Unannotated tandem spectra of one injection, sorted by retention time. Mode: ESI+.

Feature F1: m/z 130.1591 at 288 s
pico m/z 74.096, int. 227; pico m/z 130.159, int. 999

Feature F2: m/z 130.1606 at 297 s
pico m/z 74.097, int. 263; pico m/z 84.960, int. 55; pico m/z 130.159, int. 999

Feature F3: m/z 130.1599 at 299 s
pico m/z 74.097, int. 206; pico m/z 130.159, int. 999

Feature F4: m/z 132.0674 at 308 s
pico m/z 74.096, int. 198; pico m/z 86.096, int. 55; pico m/z 130.159, int. 999; pico m/z 132.066, int. 118

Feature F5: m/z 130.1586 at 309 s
pico m/z 74.096, int. 197; pico m/z 130.159, int. 999

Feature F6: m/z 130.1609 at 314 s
pico m/z 74.096, int. 237; pico m/z 130.159, int. 999

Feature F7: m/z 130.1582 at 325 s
pico m/z 74.097, int. 190; pico m/z 75.100, int. 15; pico m/z 84.960, int. 11; pico m/z 130.159, int. 999

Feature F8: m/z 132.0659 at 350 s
pico m/z 74.096, int. 199; pico m/z 75.100, int. 35; pico m/z 130.159, int. 999

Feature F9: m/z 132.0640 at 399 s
pico m/z 74.096, int. 164; pico m/z 130.159, int. 999; pico m/z 132.066, int. 34

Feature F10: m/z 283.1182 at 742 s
pico m/z 65.039, int. 37; pico m/z 83.049, int. 33; pico m/z 91.054, int. 276; pico m/z 119.049, int. 999; pico m/z 120.053, int. 103

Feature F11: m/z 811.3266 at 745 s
pico m/z 409.162, int. 999; pico m/z 410.166, int. 232; pico m/z 411.168, int. 52; pico m/z 425.137, int. 634; pico m/z 426.139, int. 143; pico m/z 427.138, int. 47

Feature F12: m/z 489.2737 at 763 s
pico m/z 81.070, int. 43; pico m/z 120.058, int. 999; pico m/z 121.061, int. 49; pico m/z 122.055, int. 234; pico m/z 123.117, int. 108; pico m/z 202.136, int. 33; pico m/z 276.231, int. 43; pico m/z 489.272, int. 113

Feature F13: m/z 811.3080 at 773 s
pico m/z 409.163, int. 153; pico m/z 410.168, int. 34; pico m/z 425.137, int. 999; pico m/z 426.141, int. 251; pico m/z 427.138, int. 95

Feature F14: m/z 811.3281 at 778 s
pico m/z 409.162, int. 999; pico m/z 410.165, int. 241; pico m/z 411.169, int. 31; pico m/z 425.136, int. 951; pico m/z 426.139, int. 222; pico m/z 427.136, int. 72

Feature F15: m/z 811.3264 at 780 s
pico m/z 409.162, int. 489; pico m/z 410.166, int. 107; pico m/z 425.137, int. 999; pico m/z 426.140, int. 233; pico m/z 427.136, int. 90

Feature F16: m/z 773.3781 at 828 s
pico m/z 71.049, int. 57; pico m/z 83.049, int. 61; pico m/z 119.050, int. 74; pico m/z 175.016, int. 749; pico m/z 227.047, int. 52; pico m/z 275.068, int. 46; pico m/z 331.131, int. 837; pico m/z 332.135, int. 147; pico m/z 387.194, int. 999; pico m/z 388.197, int. 224

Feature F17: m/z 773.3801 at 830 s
pico m/z 71.049, int. 48; pico m/z 83.049, int. 107; pico m/z 119.049, int. 60; pico m/z 175.016, int. 890; pico m/z 176.019, int. 49; pico m/z 275.068, int. 49; pico m/z 331.131, int. 717; pico m/z 332.135, int. 131; pico m/z 387.193, int. 999; pico m/z 388.197, int. 215

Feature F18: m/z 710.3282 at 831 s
pico m/z 123.117, int. 44; pico m/z 155.032, int. 112; pico m/z 277.142, int. 216; pico m/z 278.145, int. 37; pico m/z 324.142, int. 999; pico m/z 325.146, int. 156; pico m/z 409.175, int. 295; pico m/z 410.177, int. 42

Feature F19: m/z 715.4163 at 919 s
pico m/z 192.111, int. 110; pico m/z 273.147, int. 262; pico m/z 274.154, int. 182; pico m/z 302.149, int. 255; pico m/z 355.188, int. 890; pico m/z 356.191, int. 206; pico m/z 382.211, int. 999; pico m/z 383.218, int. 515; pico m/z 384.222, int. 101; pico m/z 715.417, int. 325

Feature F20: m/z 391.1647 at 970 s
pico m/z 335.102, int. 235; pico m/z 336.107, int. 47; pico m/z 391.164, int. 999

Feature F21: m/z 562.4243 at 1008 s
pico m/z 105.070, int. 83; pico m/z 142.160, int. 109; pico m/z 143.086, int. 59; pico m/z 169.101, int. 76; pico m/z 183.118, int. 67; pico m/z 208.206, int. 61; pico m/z 215.143, int. 58; pico m/z 470.362, int. 195; pico m/z 471.365, int. 59; pico m/z 562.424, int. 999

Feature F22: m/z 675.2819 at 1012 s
pico m/z 109.101, int. 29; pico m/z 149.096, int. 13; pico m/z 207.019, int. 26; pico m/z 335.064, int. 15; pico m/z 561.214, int. 23; pico m/z 603.188, int. 48; pico m/z 618.211, int. 23; pico m/z 619.217, int. 43; pico m/z 633.309, int. 24; pico m/z 675.281, int. 999

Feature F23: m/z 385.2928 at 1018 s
pico m/z 385.256, int. 338; pico m/z 385.293, int. 999

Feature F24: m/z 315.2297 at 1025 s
pico m/z 97.968, int. 26; pico m/z 315.230, int. 999

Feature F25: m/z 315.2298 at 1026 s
pico m/z 97.968, int. 37; pico m/z 315.230, int. 999

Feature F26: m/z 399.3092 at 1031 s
pico m/z 399.273, int. 139; pico m/z 399.309, int. 999

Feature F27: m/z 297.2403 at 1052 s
pico m/z 109.101, int. 26; pico m/z 297.240, int. 999

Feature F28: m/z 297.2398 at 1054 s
pico m/z 109.101, int. 26; pico m/z 297.241, int. 999

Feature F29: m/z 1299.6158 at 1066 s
pico m/z 455.135, int. 289; pico m/z 456.139, int. 59; pico m/z 605.239, int. 246; pico m/z 606.243, int. 61; pico m/z 633.308, int. 38; pico m/z 661.302, int. 999; pico m/z 662.305, int. 369; pico m/z 663.308, int. 76

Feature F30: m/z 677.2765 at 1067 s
pico m/z 109.101, int. 170; pico m/z 471.131, int. 167; pico m/z 472.134, int. 53; pico m/z 675.283, int. 999; pico m/z 677.279, int. 565

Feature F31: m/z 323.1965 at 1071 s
pico m/z 322.272, int. 28; pico m/z 323.196, int. 999

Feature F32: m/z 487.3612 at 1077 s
pico m/z 277.142, int. 182; pico m/z 487.361, int. 999

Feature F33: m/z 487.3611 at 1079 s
pico m/z 277.142, int. 513; pico m/z 278.145, int. 48; pico m/z 443.278, int. 47; pico m/z 459.274, int. 60; pico m/z 487.361, int. 999

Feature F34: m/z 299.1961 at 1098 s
pico m/z 220.215, int. 43; pico m/z 299.196, int. 999

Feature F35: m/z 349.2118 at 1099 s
pico m/z 123.042, int. 72; pico m/z 349.212, int. 999

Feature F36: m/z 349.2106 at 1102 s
pico m/z 349.211, int. 999; pico m/z 349.271, int. 128; pico m/z 349.308, int. 47

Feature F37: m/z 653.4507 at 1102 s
pico m/z 349.212, int. 999; pico m/z 350.215, int. 225; pico m/z 351.218, int. 31; pico m/z 597.237, int. 126; pico m/z 598.241, int. 32

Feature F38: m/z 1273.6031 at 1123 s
pico m/z 337.024, int. 494; pico m/z 393.087, int. 357; pico m/z 469.118, int. 127; pico m/z 525.181, int. 369; pico m/z 526.184, int. 101; pico m/z 581.243, int. 430; pico m/z 582.247, int. 133; pico m/z 637.306, int. 999; pico m/z 638.309, int. 383; pico m/z 1273.604, int. 122

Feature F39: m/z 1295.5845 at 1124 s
pico m/z 659.288, int. 999; pico m/z 660.292, int. 372; pico m/z 661.294, int. 77; pico m/z 977.437, int. 213; pico m/z 977.939, int. 235; pico m/z 978.441, int. 138; pico m/z 978.943, int. 60; pico m/z 1295.586, int. 134

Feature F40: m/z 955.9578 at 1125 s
pico m/z 83.049, int. 97; pico m/z 147.117, int. 119; pico m/z 337.024, int. 501; pico m/z 393.086, int. 136; pico m/z 525.180, int. 73; pico m/z 581.243, int. 334; pico m/z 582.246, int. 107; pico m/z 637.305, int. 999; pico m/z 638.309, int. 375; pico m/z 639.312, int. 78

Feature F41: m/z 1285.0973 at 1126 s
pico m/z 337.024, int. 332; pico m/z 393.086, int. 246; pico m/z 525.180, int. 304; pico m/z 581.243, int. 429; pico m/z 582.246, int. 140; pico m/z 637.306, int. 726; pico m/z 638.309, int. 264; pico m/z 659.288, int. 999; pico m/z 660.291, int. 360; pico m/z 1273.603, int. 158

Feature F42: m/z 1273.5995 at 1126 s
pico m/z 337.024, int. 526; pico m/z 393.087, int. 380; pico m/z 469.118, int. 132; pico m/z 525.181, int. 374; pico m/z 526.184, int. 105; pico m/z 581.243, int. 450; pico m/z 582.247, int. 145; pico m/z 637.306, int. 999; pico m/z 638.309, int. 374; pico m/z 1273.604, int. 120

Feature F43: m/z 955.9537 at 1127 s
pico m/z 83.049, int. 103; pico m/z 147.117, int. 128; pico m/z 239.047, int. 74; pico m/z 337.024, int. 524; pico m/z 393.087, int. 133; pico m/z 581.243, int. 325; pico m/z 582.246, int. 104; pico m/z 637.305, int. 999; pico m/z 638.309, int. 368; pico m/z 639.312, int. 83

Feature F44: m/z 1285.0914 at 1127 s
pico m/z 337.024, int. 348; pico m/z 393.087, int. 278; pico m/z 525.181, int. 327; pico m/z 581.243, int. 452; pico m/z 582.246, int. 137; pico m/z 637.305, int. 710; pico m/z 638.309, int. 254; pico m/z 659.287, int. 999; pico m/z 660.291, int. 351; pico m/z 1273.603, int. 167

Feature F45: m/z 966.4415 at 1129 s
pico m/z 147.117, int. 82; pico m/z 337.024, int. 377; pico m/z 393.086, int. 103; pico m/z 581.242, int. 264; pico m/z 582.245, int. 79; pico m/z 637.304, int. 764; pico m/z 638.308, int. 290; pico m/z 659.286, int. 999; pico m/z 660.290, int. 349; pico m/z 661.293, int. 77

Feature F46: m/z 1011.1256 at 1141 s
pico m/z 681.413, int. 999; pico m/z 681.915, int. 59; pico m/z 682.416, int. 475; pico m/z 683.419, int. 113

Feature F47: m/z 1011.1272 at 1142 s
pico m/z 681.413, int. 999; pico m/z 681.914, int. 67; pico m/z 682.417, int. 470; pico m/z 683.420, int. 114

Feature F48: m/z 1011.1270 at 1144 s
pico m/z 681.413, int. 999; pico m/z 681.915, int. 55; pico m/z 682.416, int. 480; pico m/z 683.419, int. 104

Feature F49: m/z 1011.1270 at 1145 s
pico m/z 681.413, int. 999; pico m/z 681.915, int. 63; pico m/z 682.417, int. 451; pico m/z 683.420, int. 104

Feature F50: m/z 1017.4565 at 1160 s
pico m/z 431.188, int. 82; pico m/z 433.238, int. 74; pico m/z 445.203, int. 89; pico m/z 447.217, int. 102; pico m/z 460.225, int. 190; pico m/z 461.233, int. 164; pico m/z 505.223, int. 117; pico m/z 533.256, int. 129; pico m/z 593.276, int. 999; pico m/z 594.279, int. 352

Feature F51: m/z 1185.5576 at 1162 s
pico m/z 447.217, int. 51; pico m/z 460.226, int. 122; pico m/z 461.233, int. 123; pico m/z 462.237, int. 43; pico m/z 505.224, int. 87; pico m/z 533.255, int. 417; pico m/z 534.258, int. 153; pico m/z 593.276, int. 999; pico m/z 594.279, int. 395; pico m/z 595.282, int. 84

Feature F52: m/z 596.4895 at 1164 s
pico m/z 418.212, int. 54; pico m/z 420.226, int. 62; pico m/z 431.184, int. 51; pico m/z 432.190, int. 103; pico m/z 433.196, int. 57; pico m/z 434.242, int. 58; pico m/z 446.206, int. 148; pico m/z 447.213, int. 87; pico m/z 448.221, int. 54; pico m/z 594.279, int. 999

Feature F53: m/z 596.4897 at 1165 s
pico m/z 340.321, int. 155; pico m/z 418.211, int. 61; pico m/z 420.227, int. 64; pico m/z 432.190, int. 114; pico m/z 433.196, int. 54; pico m/z 434.243, int. 54; pico m/z 446.206, int. 166; pico m/z 447.212, int. 84; pico m/z 594.280, int. 999; pico m/z 596.489, int. 95

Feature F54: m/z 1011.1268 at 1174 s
pico m/z 681.413, int. 999; pico m/z 682.416, int. 486; pico m/z 683.420, int. 124

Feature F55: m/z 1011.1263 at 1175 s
pico m/z 681.413, int. 999; pico m/z 682.416, int. 449; pico m/z 683.419, int. 110

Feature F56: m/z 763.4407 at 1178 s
pico m/z 91.054, int. 31; pico m/z 489.247, int. 91; pico m/z 515.260, int. 29; pico m/z 763.440, int. 999

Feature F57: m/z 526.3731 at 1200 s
pico m/z 368.354, int. 69; pico m/z 524.468, int. 46; pico m/z 526.373, int. 999

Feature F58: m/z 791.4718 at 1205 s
pico m/z 563.464, int. 36; pico m/z 791.472, int. 999

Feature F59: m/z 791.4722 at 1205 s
pico m/z 563.464, int. 14; pico m/z 564.467, int. 13; pico m/z 791.472, int. 999

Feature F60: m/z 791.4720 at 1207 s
pico m/z 391.318, int. 9; pico m/z 563.467, int. 16; pico m/z 564.467, int. 9; pico m/z 791.471, int. 999

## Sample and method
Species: Pseudo-nitzschia multistriata
Mass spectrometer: Bruker Daltonics maXis series
Run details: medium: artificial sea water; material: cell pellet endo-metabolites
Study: MetaboLights MTBLS1714 - GNPS A metabolomics exploration of the sexual phase in the marine diatom Pseudo-nitzschia multistriata
Tags: GNPS Metabolomics MetaboLights
MassIVE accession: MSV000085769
